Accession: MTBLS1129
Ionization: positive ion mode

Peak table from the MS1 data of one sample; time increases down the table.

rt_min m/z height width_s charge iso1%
4.07 630.989 4.9e4 2 - -
4.07 521.821 4.7e4 2 3 53
4.07 520.168 4.5e4 2 3 66
4.07 773.967 4.4e4 2 - -
4.07 623.359 3.4e4 3 - -
4.07 521.326 3.2e4 2 - -
4.07 511.648 3.1e4 2 - -
4.07 517.327 3.0e4 2 - -
4.07 517.502 2.9e4 2 - -
4.07 505.976 2.1e4 2 - -
4.07 522.822 1.8e4 2 - -
4.07 623.160 1.7e4 1 - -
4.07 626.393 7.3e4 2 - -
4.07 626.784 7.2e4 2 1 47
4.07 525.492 6.2e4 2 1 45
4.07 520.822 6.0e4 3 3 109
4.07 525.323 5.5e4 2 3 98
4.07 784.720 5.3e4 2 - -
4.07 524.667 5.2e4 2 3 55
4.07 528.665 5.0e4 2 - -
4.07 521.656 5.0e4 2 3 81
4.07 528.987 4.9e4 1 3 96
4.07 527.333 4.1e4 2 3 129
4.07 524.834 3.9e4 2 - -
4.07 517.986 3.8e4 2 3 80
4.07 642.786 3.7e4 2 - -
4.07 778.235 3.6e4 2 - -
4.07 524.506 3.5e4 1 2 81
4.07 522.647 3.2e4 2 - -
4.07 627.384 2.7e4 1 - -
4.07 787.466 2.6e4 1 - -
4.07 610.776 2.5e4 1 - -
4.07 523.656 2.5e4 2 - -
4.07 529.655 2.3e4 2 3 152
4.07 787.712 2.1e4 1 - -
4.08 627.185 6.7e4 2 - -
4.08 536.001 6.3e4 2 3 97
4.08 532.827 6.1e4 2 1 53
4.08 532.175 5.9e4 2 - -
4.08 619.182 5.7e4 2 - -
4.08 619.380 5.7e4 2 - -
4.08 624.581 5.7e4 2 - -
4.08 615.776 5.7e4 2 - -
4.08 639.795 5.0e4 2 - -
4.08 788.988 4.6e4 3 2 68
4.08 624.781 4.5e4 2 - -
4.08 615.976 4.2e4 2 - -
4.08 633.784 3.9e4 3 - -
4.08 520.649 3.7e4 2 - -
4.08 526.321 3.6e4 3 3 66
4.08 789.241 3.5e4 2 - -
4.08 651.592 3.0e4 1 - -
4.08 526.152 2.7e4 2 3 105
4.08 529.819 2.3e4 1 3 140
4.08 542.015 7.3e4 2 3 146
4.08 543.339 7.0e4 2 - -
4.08 635.990 6.6e4 2 - -
4.08 534.677 6.6e4 2 3 126
4.08 644.393 6.2e4 2 - -
4.08 644.795 6.0e4 2 - -
4.08 539.342 5.9e4 2 3 83
4.08 805.993 5.9e4 2 2 56
4.08 532.659 5.9e4 2 3 85
4.08 627.986 5.6e4 2 - -
4.08 628.188 5.1e4 2 - -
4.08 633.388 5.0e4 2 - -
4.08 533.661 4.3e4 1 - -
4.08 795.729 4.2e4 2 2 61
4.08 633.586 4.0e4 2 - -
4.08 799.992 3.5e4 2 - -
4.08 640.974 3.4e4 2 - -
4.08 800.247 3.1e4 2 - -
4.08 531.836 3.1e4 1 2 76
4.08 642.588 2.9e4 3 - -
4.08 644.995 2.9e4 2 - -
4.08 516.316 2.6e4 5 - -
4.08 651.783 2.6e4 2 - -
4.08 798.470 2.5e4 2 - -
4.08 641.371 2.4e4 1 - -
4.08 531.156 2.3e4 2 - -
4.08 798.722 1.9e4 1 - -
4.09 644.006 6.9e4 2 - -
4.09 657.406 6.4e4 2 - -
4.09 636.791 6.2e4 2 - -
4.09 636.992 5.8e4 2 - -
4.09 544.660 5.7e4 2 - -
4.09 540.000 5.4e4 3 3 110
4.09 532.004 5.4e4 2 - -
4.09 541.000 5.2e4 3 - -
4.09 539.173 4.5e4 3 3 145
4.09 537.155 4.3e4 2 3 66
4.09 651.396 3.7e4 2 - -
4.09 535.328 3.5e4 3 - -
4.09 544.496 3.3e4 2 3 102
4.09 540.501 3.2e4 2 - -
4.09 652.981 3.2e4 2 - -
4.09 538.164 3.2e4 2 - -
4.09 637.193 3.0e4 1 - -
4.09 660.201 3.0e4 3 - -
4.09 560.840 2.4e4 2 - -
4.09 758.459 2.0e4 3 - -
4.09 652.810 6.9e4 2 - -
4.09 546.846 6.7e4 2 - -
4.09 653.599 6.3e4 2 - -
4.09 645.597 6.3e4 2 - -
4.09 642.192 5.3e4 2 - -
4.09 645.797 5.0e4 2 - -
4.09 653.201 5.0e4 1 - -
4.09 542.672 5.0e4 2 - -
4.09 546.520 4.9e4 2 2 100
4.09 551.504 4.7e4 2 2 110
4.09 666.213 4.7e4 2 - -
4.09 649.978 4.1e4 2 - -
4.09 642.390 4.0e4 2 - -
4.09 551.669 4.0e4 2 3 132
4.09 817.742 3.5e4 2 - -
4.09 545.669 3.4e4 2 - -
4.09 811.000 3.3e4 3 2 110
4.09 547.839 3.1e4 2 3 153
4.09 658.982 3.0e4 1 - -
4.09 650.177 2.7e4 1 - -
4.09 645.996 2.4e4 2 - -
4.10 555.676 6.9e4 3 - -
4.10 662.205 6.8e4 2 - -
4.10 661.616 6.4e4 2 - -
4.10 654.405 5.5e4 2 - -
4.10 662.406 5.1e4 2 - -
4.10 548.339 5.0e4 2 3 66
4.10 552.168 4.9e4 2 - -
4.10 651.197 4.7e4 2 - -
4.10 654.604 4.5e4 2 - -
4.10 650.995 4.4e4 2 - -
4.10 560.674 4.1e4 2 - -
4.10 667.588 3.8e4 2 - -
4.10 553.171 3.7e4 2 2 74
4.10 828.743 3.6e4 2 - -
4.10 562.673 3.0e4 2 - -
4.10 667.789 2.8e4 1 - -
4.10 662.606 2.7e4 1 - -
4.10 568.012 2.7e4 2 - -
4.10 549.163 2.6e4 1 - -
4.10 669.588 2.6e4 1 - -
4.10 658.383 2.6e4 1 - -
4.10 669.820 6.1e4 1 - -
4.10 671.014 5.8e4 2 1 68
4.10 559.174 5.7e4 2 3 56
4.10 563.015 5.6e4 2 - -
4.10 663.207 5.3e4 2 - -
4.10 671.211 4.8e4 2 - -
4.10 675.017 4.6e4 2 - -
4.10 839.012 4.5e4 2 - -
4.10 557.347 4.5e4 2 - -
4.10 839.756 3.2e4 2 - -
4.10 833.015 3.1e4 2 - -
4.10 559.674 3.1e4 2 - -
4.10 582.854 3.1e4 1 - -
4.10 667.387 3.1e4 2 - -
4.11 562.013 7.4e4 3 3 103
4.11 566.676 7.4e4 2 - -
4.11 838.260 7.1e4 2 2 108
4.11 568.531 6.2e4 2 3 143
4.11 679.817 5.9e4 2 1 66
4.11 679.421 5.6e4 4 - -
4.11 849.271 5.4e4 2 2 122
4.11 678.622 5.0e4 2 - -
4.11 562.517 4.6e4 2 - -
4.11 683.823 4.5e4 2 - -
4.11 663.408 4.4e4 2 - -
4.11 660.003 3.8e4 2 - -
4.11 680.017 3.8e4 2 - -
4.11 659.804 3.7e4 2 - -
4.11 569.852 3.6e4 2 3 145
4.11 676.393 2.9e4 2 - -
4.11 567.845 2.5e4 2 3 155
4.11 577.332 2.2e4 1 - -
4.12 573.521 6.7e4 2 - -
4.12 569.351 6.6e4 2 3 155
4.12 577.684 6.4e4 3 2 44
4.12 567.682 6.2e4 2 2 63
4.12 574.180 5.9e4 2 2 48
4.12 679.227 5.5e4 2 - -
4.12 580.858 5.4e4 2 - -
4.12 575.184 5.3e4 2 2 63
4.12 581.183 5.3e4 2 2 74
4.12 688.621 4.7e4 2 - -
4.12 569.176 4.5e4 3 - -
4.12 560.344 4.4e4 3 - -
4.12 560.176 4.3e4 2 3 67
4.12 672.213 4.2e4 2 - -
4.12 692.629 4.0e4 1 - -
4.12 861.026 3.7e4 2 - -
4.12 668.809 3.3e4 1 - -
4.12 855.525 3.3e4 4 - -
4.12 850.761 2.9e4 1 - -
4.12 695.406 2.4e4 1 - -
4.12 859.034 7.1e4 2 2 155
4.12 691.638 7.1e4 3 - -
4.12 583.198 7.0e4 2 2 107
4.12 700.446 6.5e4 2 - -
4.12 688.029 5.7e4 2 - -
4.12 696.837 5.7e4 2 - -
4.12 701.433 5.4e4 3 - -
4.12 579.365 5.2e4 3 - -
4.12 697.426 5.0e4 2 - -
4.12 687.429 4.9e4 3 - -
4.12 575.864 4.9e4 2 2 91
4.12 221.138 4.6e4 7 - -
4.12 591.194 4.5e4 3 - -
4.12 688.821 4.2e4 1 1 65
4.12 696.233 3.9e4 2 - -
4.12 686.418 3.5e4 1 - -
4.12 571.176 2.9e4 2 - -
4.12 575.019 2.7e4 2 - -
4.13 588.689 7.1e4 2 - -
4.13 584.025 7.0e4 2 3 106
4.13 871.532 6.2e4 2 2 57
4.13 870.042 6.1e4 2 2 169
4.13 582.190 5.3e4 2 3 76
4.13 882.291 5.2e4 2 2 112
4.13 584.529 5.0e4 2 - -
4.13 570.349 4.7e4 2 3 126
4.13 588.523 4.4e4 1 3 85
4.13 705.641 4.3e4 2 - -
4.13 265.166 4.3e4 6 - -
4.13 577.858 4.1e4 2 - -
4.13 592.191 4.1e4 2 2 106
4.13 597.362 3.2e4 1 3 108
4.13 710.239 3.2e4 2 - -
4.13 697.627 3.1e4 1 - -
4.13 686.218 2.8e4 2 - -
4.13 494.303 2.2e4 3 - -
4.13 705.239 7.0e4 3 - -
4.13 585.029 6.6e4 2 - -
4.13 596.194 6.6e4 2 - -
4.13 705.441 6.5e4 2 - -
4.13 709.249 6.3e4 2 - -
4.13 882.538 6.1e4 2 2 56
4.13 597.197 5.8e4 3 2 60
4.13 881.046 5.2e4 2 1 68
4.13 589.697 4.9e4 3 2 95
4.13 591.867 4.2e4 1 2 109
4.13 243.152 4.2e4 8 - -
4.13 265.163 3.9e4 4 - -
4.13 698.629 3.7e4 1 - -
4.13 719.043 3.6e4 2 - -
4.13 715.038 3.2e4 1 - -
4.13 133.085 2.8e4 7 - -
4.13 585.686 2.8e4 2 - -
4.13 695.025 2.4e4 2 - -
4.13 899.549 2.3e4 3 - -
4.13 715.236 2.1e4 1 - -
4.14 714.045 6.6e4 2 - -
4.14 714.244 6.0e4 2 - -
4.14 718.055 6.0e4 2 - -
4.14 604.701 5.9e4 2 - -
4.14 893.541 5.8e4 2 2 55
4.14 598.376 5.6e4 2 - -
4.14 603.197 5.5e4 2 3 73
4.14 714.446 5.3e4 3 - -
4.14 582.358 4.9e4 3 - -
4.14 892.054 4.9e4 2 1 63
4.14 600.050 4.3e4 2 - -
4.14 597.875 4.2e4 1 - -
4.14 702.232 3.8e4 2 - -
4.14 606.541 3.7e4 2 2 119
4.14 309.190 2.8e4 7 - -
4.14 711.415 2.5e4 1 - -
4.14 199.126 2.4e4 5 - -
4.14 727.650 6.8e4 2 - -
4.14 605.210 6.7e4 2 - -
4.14 726.858 5.9e4 2 - -
4.14 904.553 5.3e4 2 2 62
4.14 722.849 4.8e4 2 - -
4.14 723.051 4.7e4 2 - -
4.14 612.204 4.4e4 2 - -
4.14 731.859 4.3e4 2 - -
4.14 903.059 4.3e4 2 1 75
4.14 736.653 3.9e4 1 - -
4.14 177.112 3.8e4 7 - -
4.14 612.039 3.5e4 2 - -
4.14 723.252 3.4e4 2 - -
4.14 619.379 3.4e4 2 - -
4.14 589.531 3.2e4 1 - -
4.14 727.849 3.0e4 1 - -
4.14 732.056 3.0e4 1 - -
4.14 503.309 2.9e4 7 - -
4.14 626.882 2.7e4 2 - -
4.15 914.569 7.5e4 2 - -
4.15 744.660 7.2e4 2 1 45
4.15 606.041 7.0e4 3 3 98
4.15 617.547 6.6e4 2 2 56
4.15 613.377 5.8e4 2 3 153
4.15 915.560 4.8e4 2 2 60
4.15 618.207 4.7e4 2 - -
4.15 612.550 4.7e4 2 - -
4.15 735.662 4.6e4 2 - -
4.15 613.214 4.6e4 1 3 181
4.15 723.447 4.3e4 9 - -
4.15 731.653 4.2e4 2 - -
4.15 604.537 4.0e4 2 - -
4.15 914.067 3.8e4 2 1 73
4.15 740.661 3.8e4 2 - -
4.15 915.309 3.4e4 2 2 131
4.15 607.702 3.0e4 1 - -
4.15 925.325 7.0e4 2 2 70
4.15 620.712 6.4e4 2 3 89
4.15 925.575 6.4e4 3 - -
4.15 743.667 6.3e4 2 - -
4.15 620.882 6.2e4 2 3 86
4.15 745.855 5.7e4 2 - -
4.15 619.212 5.1e4 2 - -
4.15 745.259 5.0e4 2 1 53
4.15 626.713 4.8e4 2 2 116
4.15 744.470 4.8e4 1 - -
4.15 926.564 4.0e4 3 2 78
4.15 620.565 4.0e4 2 - -
4.15 740.460 4.0e4 2 - -
4.15 634.219 3.7e4 2 - -
4.15 925.073 3.5e4 2 1 76
4.15 625.711 3.4e4 2 2 99
4.15 544.335 3.4e4 2 - -
4.15 745.459 3.4e4 2 - -
4.15 530.902 3.2e4 1 - -
4.15 534.762 3.1e4 1 - -
4.15 531.757 3.0e4 2 - -
4.15 538.049 2.7e4 1 - -
4.16 628.221 7.5e4 2 1 62
4.16 753.074 6.9e4 2 - -
4.16 753.466 6.8e4 2 - -
4.16 936.579 6.7e4 3 - -
4.16 936.331 6.5e4 2 2 72
4.16 623.390 6.3e4 2 - -
4.16 627.393 6.0e4 2 3 110
4.16 752.471 5.6e4 2 - -
4.16 621.711 5.3e4 2 - -
4.16 937.569 4.9e4 2 - -
4.16 538.330 4.1e4 7 - -
4.16 543.626 4.0e4 2 - -
4.16 537.193 3.9e4 2 - -
4.16 753.274 3.7e4 2 - -
4.16 537.902 3.6e4 2 - -
4.16 936.079 3.4e4 2 1 79
4.16 614.378 3.3e4 1 3 133
4.16 544.194 3.3e4 2 - -
4.16 537.760 3.0e4 1 - -
4.16 749.267 3.0e4 1 - -
4.16 749.466 2.9e4 1 - -
4.16 541.049 2.8e4 2 - -
4.16 538.612 2.8e4 1 - -
4.16 534.905 2.7e4 2 - -
4.16 542.778 2.5e4 2 - -
4.16 627.565 7.5e4 2 - -
4.16 762.670 7.4e4 2 1 48
4.16 634.895 7.3e4 3 2 93
4.16 637.402 7.0e4 3 - -
4.16 635.724 6.5e4 2 2 49
4.16 761.879 6.3e4 2 - -
4.16 947.337 5.9e4 2 2 74
4.16 947.591 5.9e4 2 - -
4.16 549.773 5.9e4 3 - -
4.16 635.556 5.8e4 2 - -
4.16 639.561 5.5e4 2 2 52
4.16 754.065 5.2e4 2 - -
4.16 762.271 5.0e4 2 - -
4.16 543.483 4.8e4 2 - -
4.16 762.870 4.6e4 2 - -
4.16 550.625 4.5e4 2 - -
4.16 550.481 4.3e4 2 - -
4.16 754.658 4.3e4 2 - -
4.16 761.277 4.2e4 2 - -
4.16 553.626 4.2e4 2 - -
4.16 549.630 4.1e4 2 - -
4.16 948.577 3.9e4 2 2 69
4.16 628.052 3.9e4 2 3 129
4.16 550.058 3.7e4 2 - -
4.16 543.770 3.6e4 2 - -
4.16 549.069 3.3e4 2 - -
4.16 629.052 3.2e4 2 - -
4.16 550.768 3.2e4 2 - -
4.16 546.773 3.1e4 1 - -
4.16 762.077 3.1e4 2 - -
4.16 544.903 2.8e4 1 - -
4.16 947.084 2.7e4 2 - -
4.16 758.273 2.7e4 1 - -
4.16 543.340 2.5e4 2 - -
4.16 763.264 2.4e4 1 - -
4.16 758.470 2.4e4 2 - -
4.16 648.896 2.0e4 2 3 179
4.17 652.083 7.5e4 2 3 169
4.17 556.062 6.9e4 3 - -
4.17 642.236 6.8e4 2 - -
4.17 556.777 6.7e4 2 - -
4.17 771.477 6.3e4 2 1 52
4.17 771.276 6.3e4 3 1 48
4.17 649.579 6.3e4 2 - -
4.17 556.206 6.2e4 2 - -
4.17 770.685 5.7e4 2 - -
4.17 780.282 5.6e4 3 - -
4.17 642.078 5.5e4 3 - -
4.17 958.596 5.2e4 2 - -
